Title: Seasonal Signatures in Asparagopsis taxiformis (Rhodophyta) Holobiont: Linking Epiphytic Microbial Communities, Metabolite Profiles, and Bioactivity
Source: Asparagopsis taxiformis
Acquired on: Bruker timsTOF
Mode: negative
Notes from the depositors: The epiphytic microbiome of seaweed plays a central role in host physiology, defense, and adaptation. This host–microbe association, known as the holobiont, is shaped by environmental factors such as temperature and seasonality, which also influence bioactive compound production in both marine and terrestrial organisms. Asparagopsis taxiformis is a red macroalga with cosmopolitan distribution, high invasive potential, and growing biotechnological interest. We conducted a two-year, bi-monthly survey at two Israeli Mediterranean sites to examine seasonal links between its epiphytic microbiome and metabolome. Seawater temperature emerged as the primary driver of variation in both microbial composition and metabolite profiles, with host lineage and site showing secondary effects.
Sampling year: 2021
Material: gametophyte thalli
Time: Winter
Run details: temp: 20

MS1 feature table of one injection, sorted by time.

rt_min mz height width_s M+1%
1.69 252.893 2.2e3 56 -
1.79 388.835 2.3e3 128 -
1.79 219.907 1.8e3 52 -
1.84 305.875 1.2e3 11 -
1.86 335.853 1.1e3 15 -
1.98 255.233 1.3e3 60 -
1.99 428.826 1.1e3 7 -
2.03 116.951 1.9e3 116 -
2.06 234.976 1.9e3 93 -
2.08 232.898 1.6e3 7 -
2.11 280.874 1.5e3 8 -
2.13 134.924 2.0e3 181 -
2.15 198.954 1.8e3 41 -
2.20 255.233 1.3e3 6 -
2.27 114.934 1.3e3 15 -
2.34 235.905 2.1e3 149 -
2.35 428.827 1.3e3 10 -
2.47 198.954 1.3e3 24 -
2.49 132.982 1.4e3 16 -
2.63 100.986 1.4e3 14 -
2.73 255.234 1.4e3 11 -
2.75 143.916 2.0e3 171 -
2.90 262.908 1.4e3 29 -
2.90 280.874 1.1e3 8 -
2.97 144.976 1.8e3 12 -
3.13 114.934 1.5e3 35 -
3.25 234.976 1.4e3 25 -
3.32 264.926 1.9e3 181 -
3.38 388.835 1.4e3 7 -
3.52 322.864 1.6e3 42 -
3.68 334.816 1.5e3 35 -
3.68 116.951 1.2e3 12 -
3.73 388.835 1.4e3 23 -
3.81 360.736 1.4e3 11 -
3.83 346.847 2.0e3 128 -
3.93 452.811 1.3e3 11 -
3.93 280.875 1.1e3 12 -
3.95 144.976 2.3e3 127 -
3.95 358.739 1.4e3 28 -
3.95 116.951 1.3e3 21 -
3.95 198.954 1.3e3 13 -
4.04 255.234 1.3e3 10 -
4.07 195.906 2.1e3 150 -
4.09 235.906 1.6e3 18 -
4.19 388.836 1.2e3 10 -
4.24 409.837 2.3e3 23 -
4.24 370.890 1.2e3 14 -
4.26 407.839 1.5e3 6 -
4.29 420.187 3.5e3 7 -
4.29 411.836 1.5e3 18 -
4.33 502.733 1.7e3 14 -
4.33 176.896 1.4e3 27 -
4.35 394.851 4.0e3 115 -
4.35 288.888 3.0e3 109 -
4.36 500.734 1.5e3 15 -
4.43 262.908 1.7e3 116 -
4.43 416.842 1.3e3 20 -
4.47 434.844 2.2e3 115 -
4.50 362.811 1.7e3 8 -
4.50 270.944 1.1e3 10 -
4.55 347.126 2.2e3 12 -
4.59 500.816 1.6e3 64 -
4.60 306.898 2.1e3 225 -
4.62 410.756 3.3e3 10 -
4.62 404.762 2.8e3 14 -
4.64 116.951 1.3e3 20 -
4.67 143.916 1.6e3 60 -
4.69 204.971 1.3e3 18 -
4.78 452.748 3.6e3 11 -
4.78 456.744 3.5e3 10 -
4.78 215.002 2.5e3 10 -
4.78 374.837 2.1e3 13 -
4.86 253.145 1.5e3 12 -
4.88 209.155 2.3e3 7 -
4.93 502.732 2.1e3 5 -
4.93 500.734 1.8e3 7 -
5.01 182.989 1.3e3 19 -
5.01 335.223 1.2e3 6 -
5.03 533.224 3.6e3 7 -
5.05 154.124 2.4e3 6 -
5.07 560.757 2.0e3 6 -
5.07 309.057 2.0e3 6 -
5.11 213.150 1.8e3 10 -
5.12 460.635 3.1e3 8 -
5.12 462.633 2.1e3 6 -
5.12 458.637 1.9e3 8 -
5.12 416.842 1.5e3 16 -
5.18 299.045 2.6e3 32 -
5.18 209.085 1.8e3 11 -
5.20 202.899 3.7e3 6 -
5.20 160.946 3.5e3 8 -
5.20 204.897 3.2e3 7 -
5.20 127.003 1.7e3 9 -
5.25 458.750 3.9e3 9 -
5.25 460.748 1.9e3 9 -
5.25 349.202 1.7e3 14 -
5.26 456.752 2.8e3 13 -
5.26 166.957 1.4e3 5 -
5.26 500.818 1.1e3 9 -
5.28 241.075 2.8e3 23 -
5.32 301.052 2.4e3 33 -
5.32 144.965 1.6e3 48 -
5.32 339.004 1.6e3 10 -
5.36 341.197 1.8e3 6 -
5.36 416.842 1.3e3 9 -
5.38 452.639 2.3e3 5 -
5.42 320.109 2.5e3 7 -
5.42 480.174 2.5e3 6 -
5.42 546.112 2.2e3 5 -
5.44 500.124 1.6e3 6 -
5.46 165.129 4.5e3 10 -
5.46 351.217 2.8e3 13 -
5.48 355.151 3.8e3 5 -
5.48 241.145 3.5e3 12 -
5.48 345.146 3.0e3 9 -
5.48 461.116 2.6e3 5 -
5.48 393.101 2.4e3 5 -
5.50 375.180 1.9e3 6 -
5.52 263.166 3.7e3 9 -
5.52 144.965 1.4e3 34 -
5.54 333.208 2.6e3 27 -
5.56 548.670 1.7e3 9 -
5.58 546.672 1.7e3 8 -
5.58 143.916 1.2e3 15 -
5.61 705.297 1.9e3 4 -
5.61 262.908 1.2e3 10 -
5.65 118.927 1.6e3 40 -
5.66 260.142 2.5e3 6 -
5.66 437.730 1.7e3 4 -
5.66 329.152 1.7e3 4 -
5.68 496.590 2.5e3 12 -
5.68 490.596 2.2e3 6 -
5.68 572.551 1.9e3 4 -
5.68 335.223 1.7e3 17 -
5.68 574.550 1.7e3 5 -
5.70 350.871 2.1e3 165 -
5.70 223.134 1.6e3 4 -
5.72 313.238 1.7e3 8 -
5.74 162.960 2.7e3 169 -
5.74 315.135 1.9e3 6 -
5.75 449.338 3.1e3 9 -
5.75 288.887 1.9e3 39 -
5.77 211.134 2.2e3 8 -
5.79 538.582 3.9e3 9 -
5.79 542.578 3.7e3 8 -
5.79 315.197 2.7e3 9 -
5.79 420.888 2.5e3 6 -
5.79 416.842 1.7e3 62 -
5.81 246.943 1.2e3 12 -
5.83 580.741 3.0e3 7 -
5.83 310.878 2.2e3 151 -
5.83 237.150 1.6e3 6 -
5.83 161.100 1.5e3 22 -
5.83 525.017 1.4e3 4 -
5.85 578.744 3.0e3 9 -
5.85 393.276 1.9e3 4 -
5.87 222.046 2.1e3 6 -
5.87 244.875 1.9e3 134 -
5.87 224.043 1.3e3 4 -
5.88 506.832 1.9e3 85 -
5.88 263.166 1.4e3 12 -
5.90 100.986 2.9e3 198 -
5.90 178.903 1.4e3 33 -
5.90 500.815 1.1e3 8 -
5.92 140.978 3.5e3 131 -
5.92 339.218 3.2e3 8 -
5.92 321.207 2.3e3 15 -
5.97 184.968 1.6e3 16 -
5.97 270.943 1.3e3 22 -
5.99 371.243 3.4e3 9 -
5.99 306.897 1.4e3 14 -
6.01 239.129 3.8e3 9 -
6.01 440.861 2.7e3 127 -
6.03 333.207 3.2e3 15 -
6.03 185.155 3.1e3 7 -
6.04 255.160 2.5e3 11 -
6.06 118.927 2.1e3 18 -
6.06 434.847 1.4e3 13 -
6.09 370.715 3.8e3 6 -
6.09 532.548 3.4e3 6 -
6.09 209.155 2.6e3 6 -
6.09 227.129 2.5e3 6 -
6.09 497.010 2.1e3 12 -
6.09 313.238 1.5e3 21 -
6.09 241.218 1.3e3 23 -
6.11 204.913 2.6e3 147 -
6.11 349.238 2.0e3 6 -
6.13 211.170 3.3e3 7 -
6.13 276.799 1.3e3 6 -
6.15 602.545 2.3e3 5 -
6.15 299.163 2.2e3 5 -
6.15 377.106 2.0e3 5 -
6.17 257.176 4.4e3 5 -
6.17 412.668 2.8e3 8 -
6.17 410.670 1.8e3 8 -
6.22 496.800 3.5e3 7 -
6.22 414.665 1.7e3 7 -
6.22 265.181 1.6e3 10 -
6.24 612.494 3.7e3 7 -
6.24 180.827 1.4e3 6 -
